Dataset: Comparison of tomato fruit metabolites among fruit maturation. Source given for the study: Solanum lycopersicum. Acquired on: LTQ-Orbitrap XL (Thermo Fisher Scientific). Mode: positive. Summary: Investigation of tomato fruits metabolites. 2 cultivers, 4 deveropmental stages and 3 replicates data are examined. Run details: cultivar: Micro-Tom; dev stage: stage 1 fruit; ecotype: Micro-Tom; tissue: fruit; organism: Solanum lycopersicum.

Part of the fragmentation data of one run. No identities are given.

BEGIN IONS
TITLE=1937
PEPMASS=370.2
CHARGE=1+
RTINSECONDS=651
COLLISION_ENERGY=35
352.5 100
351.7 10
334.9 60
176.7 5
END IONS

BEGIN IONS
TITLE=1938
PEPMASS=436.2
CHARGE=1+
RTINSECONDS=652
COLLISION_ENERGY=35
418.6 4
417.8 7
390.8 9
294.6 100
286.4 3
268.8 6
258.7 10
256.5 4
240.4 4
238.7 8
END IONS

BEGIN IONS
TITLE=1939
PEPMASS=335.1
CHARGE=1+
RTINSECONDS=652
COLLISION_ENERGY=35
334.8 100
316.8 31
298.8 7
242.8 4
232.8 3
214.8 14
200.9 9
196.7 2
186.8 2
158.8 21
END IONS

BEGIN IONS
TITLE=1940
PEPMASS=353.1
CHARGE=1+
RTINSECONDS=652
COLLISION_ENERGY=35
353.0 100
334.7 68
317.0 5
292.9 3
176.8 5
END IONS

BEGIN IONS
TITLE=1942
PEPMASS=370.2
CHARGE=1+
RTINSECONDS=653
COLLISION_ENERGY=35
352.6 100
352.0 33
334.8 68
176.8 5
END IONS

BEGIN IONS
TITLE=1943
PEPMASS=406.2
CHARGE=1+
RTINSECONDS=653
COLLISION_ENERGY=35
388.2 8
208.8 100
END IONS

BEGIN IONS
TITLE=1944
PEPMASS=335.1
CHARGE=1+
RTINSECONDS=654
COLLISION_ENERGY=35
334.8 100
316.8 33
298.9 7
242.7 5
232.8 3
214.6 13
200.8 10
196.8 1
186.8 2
158.8 23
END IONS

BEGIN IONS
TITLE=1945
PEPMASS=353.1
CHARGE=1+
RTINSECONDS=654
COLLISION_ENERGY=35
353.0 100
334.7 41
316.9 3
294.9 2
292.8 3
176.8 2
END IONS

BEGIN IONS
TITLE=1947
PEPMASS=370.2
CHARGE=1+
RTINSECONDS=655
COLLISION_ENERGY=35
352.5 100
351.6 12
334.8 60
176.8 5
END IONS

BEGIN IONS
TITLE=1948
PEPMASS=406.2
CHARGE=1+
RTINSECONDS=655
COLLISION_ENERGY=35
388.1 8
208.8 100
END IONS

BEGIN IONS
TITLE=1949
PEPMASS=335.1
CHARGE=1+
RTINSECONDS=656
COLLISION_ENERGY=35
334.8 100
316.8 33
298.8 7
242.7 4
232.9 4
214.7 13
200.7 9
196.8 2
186.7 2
158.8 24
END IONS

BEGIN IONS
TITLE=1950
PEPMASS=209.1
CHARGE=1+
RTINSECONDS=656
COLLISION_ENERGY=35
208.8 100
190.7 3
130.7 4
END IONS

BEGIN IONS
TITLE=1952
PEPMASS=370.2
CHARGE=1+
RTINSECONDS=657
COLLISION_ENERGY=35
352.6 100
351.9 31
334.8 67
176.8 5
END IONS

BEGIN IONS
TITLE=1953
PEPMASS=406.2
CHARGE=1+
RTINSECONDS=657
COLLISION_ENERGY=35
388.4 5
208.7 100
END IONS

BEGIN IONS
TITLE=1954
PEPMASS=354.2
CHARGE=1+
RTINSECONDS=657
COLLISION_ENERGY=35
336.5 11
335.8 4
282.8 6
191.7 5
174.7 100
156.8 20
END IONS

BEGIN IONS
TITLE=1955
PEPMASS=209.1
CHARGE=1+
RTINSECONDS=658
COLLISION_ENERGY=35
208.8 100
190.8 3
130.7 4
END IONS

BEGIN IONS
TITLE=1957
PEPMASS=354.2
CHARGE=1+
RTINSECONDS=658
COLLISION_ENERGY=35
336.3 13
282.9 4
191.8 4
174.7 100
156.7 20
END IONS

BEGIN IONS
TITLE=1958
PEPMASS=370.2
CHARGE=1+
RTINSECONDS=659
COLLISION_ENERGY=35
352.6 100
351.9 20
334.8 63
176.8 5
END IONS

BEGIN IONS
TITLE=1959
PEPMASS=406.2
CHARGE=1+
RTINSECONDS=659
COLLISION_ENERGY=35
388.2 8
226.8 6
208.7 100
END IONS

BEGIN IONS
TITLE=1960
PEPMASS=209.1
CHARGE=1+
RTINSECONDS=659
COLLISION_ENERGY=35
208.8 100
190.8 3
130.7 4
END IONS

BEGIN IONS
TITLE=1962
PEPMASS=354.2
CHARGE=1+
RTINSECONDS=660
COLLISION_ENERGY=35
336.4 10
282.7 5
191.7 4
174.6 100
156.8 20
END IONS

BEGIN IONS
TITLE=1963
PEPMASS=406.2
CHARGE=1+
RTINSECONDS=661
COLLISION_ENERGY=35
405.9 3
388.2 8
226.8 9
208.7 100
END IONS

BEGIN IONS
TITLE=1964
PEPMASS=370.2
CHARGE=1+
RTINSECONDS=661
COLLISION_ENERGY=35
369.9 4
352.5 100
351.1 3
334.8 53
176.8 4
END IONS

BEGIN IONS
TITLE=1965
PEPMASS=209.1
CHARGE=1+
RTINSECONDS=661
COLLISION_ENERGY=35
208.8 100
190.7 2
130.7 3
END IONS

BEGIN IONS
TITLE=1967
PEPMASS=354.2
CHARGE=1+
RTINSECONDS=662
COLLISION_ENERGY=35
336.4 13
282.8 5
191.8 5
174.7 100
156.7 20
END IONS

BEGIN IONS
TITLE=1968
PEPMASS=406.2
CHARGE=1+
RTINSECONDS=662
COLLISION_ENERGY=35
405.9 4
388.6 4
387.9 3
226.7 17
208.7 100
END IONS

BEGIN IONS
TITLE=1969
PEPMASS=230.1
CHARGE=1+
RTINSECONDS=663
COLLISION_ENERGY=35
229.7 100
212.8 1
211.8 10
201.8 1
193.9 4
181.8 2
END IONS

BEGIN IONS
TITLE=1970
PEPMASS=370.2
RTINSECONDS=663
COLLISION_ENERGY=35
369.8 10
352.5 100
351.9 35
334.8 64
176.7 5
END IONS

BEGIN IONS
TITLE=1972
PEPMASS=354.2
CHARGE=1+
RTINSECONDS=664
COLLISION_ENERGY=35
336.4 13
282.8 4
191.8 5
174.6 100
156.8 19
END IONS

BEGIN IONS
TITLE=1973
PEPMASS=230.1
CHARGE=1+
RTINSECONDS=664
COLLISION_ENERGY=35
229.8 100
212.9 1
211.7 10
193.8 4
181.8 3
END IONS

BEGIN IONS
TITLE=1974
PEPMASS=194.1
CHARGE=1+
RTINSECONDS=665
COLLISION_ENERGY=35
193.8 100
165.8 5
END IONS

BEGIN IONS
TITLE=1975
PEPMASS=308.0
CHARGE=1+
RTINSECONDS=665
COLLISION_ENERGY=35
307.7 100
279.7 1
266.8 1
265.7 2
262.9 1
248.3 1
244.8 1
178.9 1
END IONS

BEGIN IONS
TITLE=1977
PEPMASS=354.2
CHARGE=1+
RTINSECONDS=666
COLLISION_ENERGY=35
353.9 3
336.6 11
335.8 3
282.8 4
191.7 6
174.6 100
156.8 18
END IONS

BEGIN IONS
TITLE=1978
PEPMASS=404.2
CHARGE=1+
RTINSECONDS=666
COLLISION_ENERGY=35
403.8 4
386.2 24
241.7 4
224.7 100
206.8 12
179.8 4
END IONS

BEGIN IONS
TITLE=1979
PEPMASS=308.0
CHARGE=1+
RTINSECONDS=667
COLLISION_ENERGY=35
307.7 100
289.8 1
279.8 1
265.7 3
END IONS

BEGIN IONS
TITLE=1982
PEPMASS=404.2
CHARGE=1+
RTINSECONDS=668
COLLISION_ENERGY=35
403.9 4
386.4 19
385.5 8
241.6 5
224.7 100
206.7 12
179.8 5
END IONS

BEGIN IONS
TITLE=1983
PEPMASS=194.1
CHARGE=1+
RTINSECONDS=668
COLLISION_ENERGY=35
193.8 100
165.9 5
END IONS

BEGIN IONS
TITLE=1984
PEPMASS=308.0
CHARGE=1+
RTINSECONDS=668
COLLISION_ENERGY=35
307.7 100
289.7 1
279.8 1
265.6 4
END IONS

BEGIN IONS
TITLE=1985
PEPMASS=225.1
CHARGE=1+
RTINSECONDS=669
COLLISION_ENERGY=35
224.7 100
206.8 32
END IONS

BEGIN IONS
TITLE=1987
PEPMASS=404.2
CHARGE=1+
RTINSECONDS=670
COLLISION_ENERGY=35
386.2 20
385.4 3
241.7 4
224.7 100
206.8 12
179.8 5
END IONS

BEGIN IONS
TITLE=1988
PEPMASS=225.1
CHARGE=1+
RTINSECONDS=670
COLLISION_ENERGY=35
224.7 100
206.8 29
END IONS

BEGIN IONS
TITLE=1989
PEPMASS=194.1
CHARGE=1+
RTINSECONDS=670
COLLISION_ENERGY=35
193.8 100
165.8 6
END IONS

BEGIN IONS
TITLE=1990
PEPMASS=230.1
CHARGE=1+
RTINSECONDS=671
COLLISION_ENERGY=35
229.7 100
212.8 1
211.7 9
201.8 1
193.9 4
181.8 2
END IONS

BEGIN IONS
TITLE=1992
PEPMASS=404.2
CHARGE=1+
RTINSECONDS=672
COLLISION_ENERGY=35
403.8 3
386.3 24
385.5 3
241.6 4
224.8 100
206.8 11
179.7 5
END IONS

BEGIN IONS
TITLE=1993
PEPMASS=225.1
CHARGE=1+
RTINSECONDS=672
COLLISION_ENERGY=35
224.7 100
206.7 32
END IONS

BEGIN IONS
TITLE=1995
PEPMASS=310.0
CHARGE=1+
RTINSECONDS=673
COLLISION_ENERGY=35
309.6 100
292.8 1
291.8 1
281.8 1
267.6 3
264.8 1
263.8 1
250.0 1
245.8 1
END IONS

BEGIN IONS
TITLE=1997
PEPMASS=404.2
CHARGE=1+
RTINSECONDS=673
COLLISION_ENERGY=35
403.9 4
386.2 24
241.8 4
224.8 100
206.8 12
179.7 6
END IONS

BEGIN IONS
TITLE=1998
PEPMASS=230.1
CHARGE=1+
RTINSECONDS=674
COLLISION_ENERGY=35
229.8 100
212.8 1
211.8 11
201.9 1
193.8 4
181.8 3
END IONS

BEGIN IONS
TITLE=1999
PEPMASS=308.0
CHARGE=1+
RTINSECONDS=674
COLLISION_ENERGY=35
307.7 100
289.8 1
265.6 3
END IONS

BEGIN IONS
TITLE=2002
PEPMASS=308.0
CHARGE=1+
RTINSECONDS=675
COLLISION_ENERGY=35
307.7 100
290.7 1
290.0 1
279.8 1
265.6 3
END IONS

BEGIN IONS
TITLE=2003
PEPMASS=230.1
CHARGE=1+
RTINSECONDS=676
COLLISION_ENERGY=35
229.7 100
212.9 1
211.7 11
201.9 1
193.8 4
181.8 2
END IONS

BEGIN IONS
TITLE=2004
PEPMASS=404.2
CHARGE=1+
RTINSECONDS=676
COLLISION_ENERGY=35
403.8 10
386.4 30
385.3 4
358.7 4
340.7 6
241.7 4
224.7 100
206.8 13
179.8 4
END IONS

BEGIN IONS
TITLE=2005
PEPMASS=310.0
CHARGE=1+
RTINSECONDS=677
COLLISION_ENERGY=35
309.6 100
292.9 1
291.8 1
281.8 1
275.0 1
273.9 1
268.7 1
267.7 3
263.8 1
END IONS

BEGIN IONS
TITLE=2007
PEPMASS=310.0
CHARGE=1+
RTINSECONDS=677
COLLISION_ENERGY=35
309.7 100
291.7 2
281.8 1
267.6 3
END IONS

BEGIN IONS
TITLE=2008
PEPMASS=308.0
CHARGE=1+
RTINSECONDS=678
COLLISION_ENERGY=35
307.7 100
289.7 1
265.8 3
END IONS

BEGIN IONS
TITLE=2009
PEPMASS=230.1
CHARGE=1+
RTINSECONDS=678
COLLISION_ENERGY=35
229.8 100
212.9 1
211.8 10
201.9 1
193.8 4
181.8 3
END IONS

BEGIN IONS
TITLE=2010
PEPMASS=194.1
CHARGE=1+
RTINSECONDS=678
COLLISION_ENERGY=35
193.7 100
175.9 1
165.8 5
END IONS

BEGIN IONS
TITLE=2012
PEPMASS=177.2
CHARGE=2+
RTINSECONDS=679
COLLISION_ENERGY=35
176.8 100
168.6 2
END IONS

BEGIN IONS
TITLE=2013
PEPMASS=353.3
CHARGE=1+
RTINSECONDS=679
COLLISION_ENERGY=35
353.0 100
336.1 1
335.0 1
280.0 1
END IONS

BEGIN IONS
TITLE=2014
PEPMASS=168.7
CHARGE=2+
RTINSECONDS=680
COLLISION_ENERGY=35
168.4 100
160.1 1
END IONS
